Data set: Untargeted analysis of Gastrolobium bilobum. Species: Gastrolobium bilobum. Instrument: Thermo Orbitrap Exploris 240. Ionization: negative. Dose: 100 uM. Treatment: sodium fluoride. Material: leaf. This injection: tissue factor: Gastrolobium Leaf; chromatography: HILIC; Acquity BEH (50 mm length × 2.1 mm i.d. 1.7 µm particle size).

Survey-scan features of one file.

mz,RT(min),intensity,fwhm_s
248.080,1.37,2.6e5,2
341.085,1.37,2.0e5,2
256.933,1.37,6.2e4,4
325.862,1.37,5.6e4,7
212.881,1.37,1.2e5,1
126.881,1.37,6.1e4,2
261.025,1.37,1.6e5,2
232.939,1.37,1.4e5,1
267.035,1.37,9.1e4,1
249.079,1.37,7.8e4,2
190.888,1.37,7.0e4,7
222.910,1.37,6.6e4,1
245.053,1.37,6.2e5,2
271.005,1.38,1.5e5,2
349.867,1.38,1.1e5,7
441.198,1.38,5.6e4,2
258.962,1.38,5.6e4,3
465.153,1.38,8.1e4,1
241.072,1.38,6.9e4,4
315.833,1.38,5.4e4,8
475.182,1.38,4.8e5,1
302.967,1.38,2.5e5,3
188.933,1.38,1.7e5,6
353.037,1.38,1.4e5,2
415.006,1.38,8.6e4,2
368.085,1.38,6.6e4,1
186.934,1.38,6.1e4,4
210.041,1.38,3.9e5,2
285.909,1.38,2.6e5,2
239.902,1.38,1.5e5,3
331.933,1.38,7.9e4,3
145.931,1.38,6.7e4,3
261.048,1.38,6.3e4,2
97.004,1.38,2.4e5,2
321.904,1.38,9.5e4,4
114.031,1.39,6.2e5,2
147.947,1.39,6.1e4,2
80.002,1.39,5.8e4,1
287.905,1.39,5.8e4,1
85.030,1.39,5.7e4,4
511.081,1.39,5.6e4,2
271.030,1.39,6.5e5,2
473.125,1.39,2.2e5,2
129.936,1.39,2.2e5,2
281.950,1.39,1.9e5,2
275.880,1.39,1.5e5,2
337.063,1.39,1.5e5,2
257.913,1.39,8.5e4,2
277.877,1.39,7.4e4,3
227.895,1.39,7.3e4,2
175.061,1.39,6.1e4,1
309.945,1.39,6.0e4,1
371.001,1.39,5.5e4,2
816.171,1.39,5.5e4,1
145.942,1.39,5.2e4,6
173.926,1.39,5.3e5,2
158.034,1.39,4.4e5,2
256.962,1.39,4.1e5,3
321.026,1.39,2.0e5,3
225.897,1.39,1.5e5,2
229.874,1.39,9.5e4,3
227.054,1.39,7.9e4,4
207.931,1.39,5.3e4,2
140.010,1.39,2.3e5,2
271.921,1.39,9.8e4,4
382.128,1.39,9.8e4,1
191.932,1.39,7.3e4,5
174.926,1.39,7.2e4,2
297.965,1.39,6.8e4,3
267.044,1.39,5.7e4,1
248.080,1.40,2.0e5,1
116.929,1.40,1.8e5,4
369.000,1.40,6.8e4,2
495.107,1.40,6.8e4,2
436.988,1.40,6.1e4,3
225.024,1.40,4.3e5,3
351.058,1.40,2.1e5,3
240.998,1.40,1.1e5,3
224.084,1.40,9.6e4,2
353.054,1.40,7.4e4,1
324.949,1.40,6.2e4,1
132.868,1.40,4.3e5,1
168.067,1.40,8.0e4,1
336.859,1.41,2.3e5,3
102.949,1.41,1.2e5,7
182.897,1.41,1.0e5,3
254.935,1.41,9.5e4,4
324.073,1.41,7.3e4,2
241.072,1.41,6.3e4,1
370.955,1.41,1.1e5,1
338.859,1.41,8.5e4,3
242.015,1.41,7.1e4,1
68.996,1.41,1.3e5,3
529.154,1.41,7.0e4,1
128.878,1.41,6.7e4,3
364.872,1.41,5.6e4,2
337.843,1.41,5.3e4,2
224.005,1.41,5.2e4,2
478.157,1.42,6.1e5,1
339.838,1.42,3.6e5,3
211.082,1.42,3.2e5,3
429.177,1.42,1.7e5,2
279.070,1.42,1.4e5,3
306.016,1.42,1.1e5,2
143.865,1.42,9.5e4,2
316.739,1.42,7.0e4,3
226.801,1.42,6.5e4,2
451.138,1.42,3.0e5,1
165.077,1.42,2.5e5,3
207.919,1.42,1.4e5,3
335.891,1.42,1.3e5,4
366.857,1.42,6.9e4,3
482.789,1.42,6.7e4,2
350.073,1.42,5.6e4,1
59.014,1.42,5.3e4,2
186.898,1.42,5.2e4,2
386.841,1.42,3.3e5,3
216.877,1.42,2.6e5,2
136.910,1.42,8.9e4,4
253.031,1.42,8.6e4,3
188.861,1.42,8.0e4,2
326.830,1.42,7.8e4,2
172.831,1.42,7.3e4,2
384.846,1.42,6.1e4,3
201.054,1.42,3.6e5,2
141.868,1.42,1.6e5,2
365.107,1.42,1.5e5,2
306.058,1.42,6.0e4,4
267.848,1.42,5.8e4,7
197.852,1.42,5.7e4,2
287.090,1.43,3.8e5,2
170.871,1.43,3.5e5,3
180.900,1.43,3.0e5,3
185.866,1.43,2.2e5,2
228.073,1.43,2.0e5,2
224.909,1.43,9.7e4,3
178.815,1.43,5.3e4,3
297.119,1.43,5.3e5,2
172.868,1.43,2.3e5,3
258.916,1.43,1.9e5,3
68.996,1.43,1.1e5,1
166.833,1.43,1.0e5,3
241.899,1.43,9.3e4,3
265.068,1.43,7.1e4,2
159.879,1.43,6.7e4,2
146.966,1.43,2.3e5,2
257.819,1.43,9.1e4,2
408.823,1.43,7.6e4,2
425.179,1.43,6.6e4,1
155.874,1.43,1.7e5,2
340.837,1.43,1.4e5,3
341.835,1.43,1.4e5,3
421.165,1.43,1.2e5,2
199.887,1.43,8.7e4,3
126.881,1.43,8.0e4,2
326.903,1.43,7.5e4,2
255.822,1.43,7.2e4,3
404.846,1.43,6.3e4,2
153.900,1.43,5.7e4,3
174.829,1.43,5.5e4,2
405.140,1.43,5.3e4,3
197.890,1.44,2.7e5,3
158.847,1.44,1.5e5,2
170.833,1.44,1.2e5,3
427.185,1.44,1.1e5,1
376.812,1.44,1.0e5,2
422.130,1.44,9.7e4,3
157.872,1.44,9.4e4,2
224.803,1.44,8.9e4,3
168.836,1.44,8.9e4,3
248.887,1.44,6.9e4,2
423.172,1.44,6.2e4,1
263.067,1.44,1.7e5,2
245.984,1.44,1.5e5,3
304.029,1.44,5.6e4,4
387.842,1.44,5.3e4,2
451.219,1.44,1.1e5,3
299.090,1.44,5.9e4,3
388.842,1.44,5.5e4,3
68.996,1.45,1.2e5,1
326.109,1.45,1.0e5,1
227.060,1.45,6.5e4,2
140.986,1.45,5.3e4,2
468.209,1.45,1.5e5,1
159.887,1.45,5.3e4,8
355.125,1.46,3.0e5,2
171.066,1.46,2.9e5,1
423.112,1.46,1.6e5,2
403.115,1.46,8.4e4,1
662.140,1.46,6.5e4,1
345.096,1.46,4.3e5,1
69.241,1.46,2.0e5,2
147.066,1.46,1.5e5,2
309.119,1.46,9.9e4,3
626.170,1.46,8.3e4,2
737.155,1.46,6.8e4,3
691.149,1.46,6.5e4,4
170.997,1.46,7.4e4,2
495.147,1.46,7.4e4,1
66.010,1.47,9.5e4,1
385.147,1.47,5.8e4,1
146.035,1.47,5.4e4,4
208.986,1.47,1.3e5,7
342.104,1.47,7.1e4,5
381.115,1.47,7.0e4,1
272.089,1.47,5.9e4,1
77.004,1.47,3.3e5,1
364.125,1.47,6.6e4,1
273.025,1.48,1.4e5,2
688.163,1.48,1.3e5,3
356.057,1.48,9.2e4,1
223.065,1.48,5.2e4,1
191.020,1.48,2.8e5,3
164.030,1.48,2.8e5,1
669.167,1.48,2.7e5,3
343.140,1.48,1.4e5,1
175.061,1.48,1.3e5,1
69.352,1.48,5.9e4,1
231.947,1.48,5.5e4,1
659.139,1.48,5.8e5,3
355.104,1.48,4.9e5,1
69.241,1.48,2.3e5,1
385.114,1.48,6.9e4,1
230.103,1.48,6.8e4,1
216.088,1.48,5.2e4,2
415.234,1.48,8.5e4,1
264.018,1.48,7.3e4,2
439.089,1.48,5.6e4,1
388.092,1.49,4.1e5,1
165.023,1.49,1.6e5,4
111.009,1.49,1.5e5,5
68.996,1.49,9.9e4,2
192.070,1.49,1.8e5,1
361.073,1.49,1.4e5,1
190.063,1.49,9.4e4,1
85.030,1.49,7.8e4,2
205.932,1.49,7.7e4,2
384.097,1.49,6.6e4,1
286.078,1.49,5.4e4,1
237.025,1.49,3.4e5,5
269.031,1.49,2.9e5,2
371.102,1.49,2.0e5,1
261.000,1.49,1.3e5,1
251.021,1.49,1.3e5,1
222.935,1.49,1.2e5,1
190.036,1.49,6.8e4,4
174.903,1.49,6.0e4,1
202.073,1.49,5.8e4,2
220.032,1.49,5.5e4,3
423.143,1.50,1.6e5,1
204.088,1.50,4.6e5,2
267.083,1.50,1.9e5,2
240.064,1.50,7.6e4,2
263.938,1.50,6.3e4,1
128.960,1.50,6.2e4,7
215.039,1.50,5.4e4,2
450.162,1.50,4.9e5,1
68.996,1.50,1.2e5,2
501.160,1.50,8.2e4,1
144.992,1.50,6.7e4,2
375.131,1.50,5.4e4,1
373.117,1.50,8.3e4,2
436.110,1.50,6.7e4,1
188.888,1.50,5.2e4,1
421.136,1.50,1.5e5,1
298.078,1.50,6.3e4,2
500.162,1.50,6.0e4,1
390.108,1.51,1.3e5,2
130.051,1.51,1.1e5,2
411.203,1.51,6.3e4,2
235.082,1.51,1.9e5,2
483.154,1.51,1.5e5,1
300.076,1.51,1.1e5,1
173.046,1.51,5.5e4,6
100.905,1.51,5.4e4,1
98.907,1.51,1.2e5,5
230.103,1.51,7.4e4,1
184.062,1.51,6.0e5,2
719.150,1.51,2.2e5,1
166.051,1.51,1.6e5,2
132.058,1.51,1.3e5,2
123.902,1.51,1.0e5,10
518.188,1.51,9.5e4,2
161.046,1.51,9.3e4,4
551.180,1.51,5.5e4,1
324.085,1.51,5.5e4,2
184.993,1.51,5.2e4,8
376.089,1.52,9.0e4,2
233.016,1.52,7.4e4,1
281.914,1.52,7.1e4,1
553.196,1.52,5.3e4,1
593.151,1.52,5.3e5,2
240.911,1.52,7.2e4,2
449.203,1.52,6.2e4,1
166.994,1.52,5.4e4,5
182.978,1.52,5.2e4,3
179.958,1.52,1.1e5,1
656.147,1.52,1.1e5,2
267.848,1.52,5.6e4,2
689.139,1.52,5.5e4,1
210.884,1.52,5.5e4,2
366.857,1.52,5.3e4,5
188.035,1.52,3.7e5,1
267.072,1.52,1.4e5,2
629.128,1.52,9.4e4,2
220.854,1.52,8.5e4,1
222.850,1.52,5.9e4,1
413.218,1.53,4.1e5,1
459.224,1.53,1.8e5,1
68.996,1.53,1.5e5,1
311.169,1.53,6.4e4,6
137.987,1.53,5.3e4,7
431.016,1.53,5.2e4,1
331.932,1.53,5.2e4,6
199.038,1.53,2.6e5,1
221.067,1.53,2.5e5,3
363.029,1.53,1.7e5,1
209.067,1.53,1.5e5,2
370.099,1.53,1.0e5,2
343.080,1.53,6.0e4,1
362.970,1.54,3.6e5,15
252.051,1.54,1.4e5,1
259.040,1.54,9.8e4,1
217.098,1.54,9.8e4,1
407.110,1.54,8.0e4,1
306.016,1.54,7.5e4,6
393.077,1.54,5.5e4,1
181.018,1.54,5.0e5,2
284.062,1.54,3.2e5,1
257.043,1.54,2.7e5,1
323.088,1.54,9.2e4,1
325.078,1.54,8.4e4,3
244.013,1.54,7.5e4,2
201.035,1.54,7.3e4,2
342.971,1.54,7.0e4,1
401.109,1.54,1.6e5,1
351.120,1.54,1.1e5,3
199.887,1.54,7.8e4,2
210.983,1.54,7.5e4,9
418.099,1.54,1.6e5,1
391.080,1.54,1.3e5,1
226.801,1.54,1.1e5,5
232.764,1.54,7.0e4,8
287.002,1.54,6.4e4,1
229.000,1.55,8.6e4,1
370.114,1.55,8.5e4,1
247.072,1.55,4.5e5,2
388.089,1.55,2.0e5,1
371.098,1.55,2.0e5,1
376.812,1.55,1.1e5,4
189.034,1.55,1.0e5,1
344.979,1.55,1.0e5,6
361.070,1.55,1.8e5,1
363.067,1.55,7.8e4,1
352.100,1.55,5.7e4,1
243.171,1.55,1.6e5,1
336.859,1.55,1.3e5,8
417.249,1.55,8.4e4,1
326.830,1.55,6.2e4,5
214.880,1.56,3.8e5,6
197.890,1.56,1.8e5,5
318.980,1.56,1.1e5,13
230.998,1.56,6.4e4,3
184.984,1.56,5.6e4,6
133.051,1.56,3.3e5,7
277.156,1.56,9.6e4,1
227.061,1.56,6.8e4,1
248.076,1.56,5.7e4,2
252.018,1.56,1.5e5,2
228.088,1.56,5.8e4,2
187.855,1.56,5.2e4,3
191.855,1.56,3.6e5,6
386.841,1.56,2.2e5,6
341.835,1.56,2.2e5,7
340.838,1.56,1.6e5,6
387.166,1.56,1.3e5,1
285.909,1.56,1.1e5,7
129.019,1.57,4.5e5,2
258.916,1.57,2.7e5,7
216.877,1.57,1.2e5,5
244.083,1.57,5.5e4,1
330.069,1.57,5.4e4,1
471.109,1.57,5.8e4,1
204.085,1.57,5.3e4,1
182.897,1.57,1.3e5,5
469.112,1.57,1.3e5,1
113.989,1.57,1.1e5,14
479.141,1.57,9.8e4,1
339.838,1.57,5.6e5,7
267.073,1.57,4.8e5,1
142.945,1.57,5.2e4,4
496.131,1.58,1.2e5,1
335.061,1.58,1.1e5,1
227.055,1.58,9.9e4,5
143.865,1.58,9.4e4,3
140.986,1.58,6.3e4,4
224.804,1.58,1.4e5,8
244.985,1.58,1.1e5,4
136.910,1.58,1.0e5,7
238.858,1.58,6.5e4,3
